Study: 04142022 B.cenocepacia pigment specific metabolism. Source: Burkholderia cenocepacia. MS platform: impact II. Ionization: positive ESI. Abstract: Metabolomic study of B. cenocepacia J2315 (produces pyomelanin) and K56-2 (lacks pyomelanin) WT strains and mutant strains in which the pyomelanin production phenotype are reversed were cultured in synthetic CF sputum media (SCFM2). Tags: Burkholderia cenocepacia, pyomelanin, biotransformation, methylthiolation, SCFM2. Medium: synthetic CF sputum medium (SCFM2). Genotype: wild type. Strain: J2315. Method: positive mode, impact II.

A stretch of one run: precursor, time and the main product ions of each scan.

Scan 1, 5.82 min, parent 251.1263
- 202.0510/3
- 251.1262/100

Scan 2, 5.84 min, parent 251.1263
- 202.0508/2
- 251.1258/100

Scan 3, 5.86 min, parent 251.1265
- 202.0511/2
- 251.1259/100

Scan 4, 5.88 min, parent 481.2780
- 84.0814/2
- 86.0965/3
- 120.0808/3
- 251.1257/100
- 252.1283/14
- 253.1415/62
- 254.1448/3

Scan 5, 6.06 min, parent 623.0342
- 125.9909/11
- 269.9371/17
- 287.9503/13
- 289.9428/17
- 290.9276/13
- 331.9550/26
- 333.9525/12
- 351.9597/16
- 393.9700/34
- 413.9784/25
- 415.9740/18
- 455.9873/34
- 457.9820/13
- 475.9937/26
- 477.9894/40
- 540.0062/78
- 558.0181/27
- 623.0313/100

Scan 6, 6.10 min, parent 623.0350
- 269.9377/12
- 274.9343/10
- 289.9433/24
- 311.9486/10
- 331.9539/27
- 333.9477/9
- 351.9611/20
- 393.9721/40
- 395.9685/11
- 413.9773/27
- 415.9721/25
- 455.9875/35
- 475.9945/31
- 477.9896/43
- 540.0069/80
- 541.0087/12
- 558.0161/24
- 623.0317/100

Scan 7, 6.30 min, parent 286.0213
- 92.0706/5
- 192.0146/11
- 193.0175/8
- 194.0258/6
- 196.9981/8
- 210.0049/5
- 211.9839/5
- 212.0197/5
- 224.9921/100
- 225.9953/8
- 226.9893/8
- 237.9995/5
- 240.0158/93
- 241.0186/9
- 242.0105/5
- 270.2069/6
- 286.0202/55

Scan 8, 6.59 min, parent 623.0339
- 125.9928/15
- 267.9403/12
- 269.9387/13
- 287.9485/10
- 289.9446/19
- 292.9243/10
- 331.9553/26
- 351.9631/22
- 393.9709/41
- 413.9789/28
- 415.9740/23
- 455.9879/24
- 475.9950/33
- 477.9910/39
- 540.0065/72
- 541.0121/11
- 558.0175/26
- 623.0322/100

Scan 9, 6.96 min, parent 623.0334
- 125.9919/13
- 269.9366/11
- 289.9441/13
- 290.9250/9
- 291.9386/9
- 331.9549/17
- 351.9594/12
- 393.9714/35
- 413.9771/26
- 415.9725/22
- 455.9888/22
- 457.9831/11
- 475.9942/27
- 477.9905/34
- 540.0070/69
- 558.0159/25
- 623.0314/100

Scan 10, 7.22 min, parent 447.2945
- 137.0461/17
- 354.0358/3
- 387.0139/3
- 447.2921/100

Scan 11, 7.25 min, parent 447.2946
- 137.0462/12
- 354.0373/5
- 387.0186/4
- 447.2921/100

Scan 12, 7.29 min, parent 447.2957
- 136.0616/4
- 137.0462/12
- 354.0386/18
- 355.0392/5
- 387.0173/10
- 402.0388/7
- 447.2932/100

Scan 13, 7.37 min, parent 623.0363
- 269.9388/9
- 281.1738/43
- 289.9446/14
- 329.9587/11
- 331.9542/21
- 351.9617/22
- 353.9540/11
- 373.9641/11
- 393.9715/44
- 413.9799/19
- 415.9724/20
- 455.9892/24
- 457.9838/10
- 475.9952/22
- 477.9902/42
- 540.0077/80
- 558.0175/28
- 623.0311/100

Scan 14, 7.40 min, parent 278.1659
- 81.0703/58
- 93.0702/41
- 95.0867/52
- 107.0863/44
- 149.0237/100

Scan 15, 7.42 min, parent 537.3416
- 279.1573/100
- 280.1609/17
- 281.1723/28
- 282.1758/2

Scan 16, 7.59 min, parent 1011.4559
- 153.0662/4
- 196.1091/9
- 209.0931/21
- 224.1039/10
- 226.1195/27
- 236.1035/9
- 237.0876/6
- 250.1204/6
- 254.1147/36
- 282.1461/5
- 308.1612/8
- 431.2051/5
- 449.2147/39
- 450.2174/9
- 459.1981/6
- 477.2099/11
- 702.3195/5
- 1011.4500/100

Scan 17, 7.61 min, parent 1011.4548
- 196.1086/9
- 209.0932/25
- 222.1257/5
- 224.1033/9
- 226.1195/29
- 236.1043/9
- 237.0876/7
- 250.1202/5
- 254.1145/44
- 282.1455/5
- 308.1613/9
- 431.2038/5
- 449.2162/38
- 450.2178/8
- 459.2000/7
- 477.2108/14
- 702.3211/6
- 1011.4506/100

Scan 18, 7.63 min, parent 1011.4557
- 196.1089/10
- 209.0928/25
- 224.1025/7
- 226.1197/27
- 236.1039/8
- 237.0878/7
- 250.1201/6
- 254.1147/32
- 282.1455/5
- 308.1605/8
- 431.2025/5
- 449.2150/35
- 450.2187/9
- 459.2005/5
- 477.2098/10
- 702.3207/5
- 730.3151/4
- 1011.4500/100

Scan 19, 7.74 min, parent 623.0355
- 269.9388/11
- 289.9434/16
- 291.9379/10
- 309.9522/8
- 311.9483/14
- 331.9543/24
- 351.9597/18
- 353.9563/10
- 393.9709/32
- 413.9778/22
- 415.9723/17
- 455.9881/26
- 475.9960/35
- 477.9897/40
- 540.0067/66
- 541.0070/14
- 558.0167/28
- 623.0298/100

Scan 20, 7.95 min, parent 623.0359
- 269.9362/12
- 289.9431/16
- 323.1827/25
- 329.9571/11
- 331.9537/30
- 333.9482/10
- 351.9587/18
- 353.9550/9
- 393.9703/36
- 413.9757/20
- 415.9714/18
- 455.9882/32
- 457.9809/10
- 475.9925/27
- 477.9907/37
- 540.0059/85
- 558.0157/26
- 623.0317/100

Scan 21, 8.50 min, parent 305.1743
- 305.1726/100

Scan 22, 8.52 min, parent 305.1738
- 305.1724/100

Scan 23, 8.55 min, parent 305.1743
- 305.1730/100

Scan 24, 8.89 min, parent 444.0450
- 82.0298/7
- 106.9991/12
- 130.0334/10
- 134.0101/22
- 140.0172/20
- 158.0282/15
- 182.0285/7
- 207.0471/11
- 253.0356/20
- 255.0521/18
- 299.0233/39
- 311.0232/10
- 313.0029/13
- 325.0010/6
- 339.0190/6
- 396.0432/10
- 415.0159/8
- 444.0427/100

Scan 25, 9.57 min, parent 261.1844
- 261.1455/10
- 261.1833/100

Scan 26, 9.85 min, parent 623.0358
- 125.9924/7
- 269.9375/15
- 289.9433/16
- 290.9279/11
- 291.9403/12
- 331.9549/27
- 333.9497/10
- 351.9609/14
- 393.9709/31
- 395.9680/10
- 413.9763/24
- 415.9727/16
- 455.9873/22
- 475.9947/28
- 477.9901/42
- 540.0052/70
- 558.0159/27
- 623.0314/100

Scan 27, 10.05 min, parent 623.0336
- 125.9922/13
- 269.9388/10
- 287.9486/11
- 289.9436/17
- 290.9292/15
- 309.9520/9
- 311.9487/9
- 331.9560/26
- 351.9612/23
- 393.9724/44
- 413.9781/22
- 415.9738/21
- 455.9881/25
- 475.9952/23
- 477.9896/32
- 540.0068/74
- 558.0170/28
- 623.0319/100

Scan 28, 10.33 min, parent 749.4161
- 333.2030/5
- 335.2200/42
- 336.2258/7
- 337.2350/6
- 437.1940/51
- 438.1965/7
- 749.4063/100

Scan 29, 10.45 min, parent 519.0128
- 199.0253/28
- 211.9969/15
- 213.0038/5
- 227.0200/21
- 245.9849/10
- 261.0080/100
- 262.0099/13
- 263.0048/8
- 409.9792/11
- 425.0033/6
- 471.0057/13

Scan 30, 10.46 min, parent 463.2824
- 74.0598/12
- 351.2259/19
- 377.2422/19
- 395.2527/100
- 463.2787/65
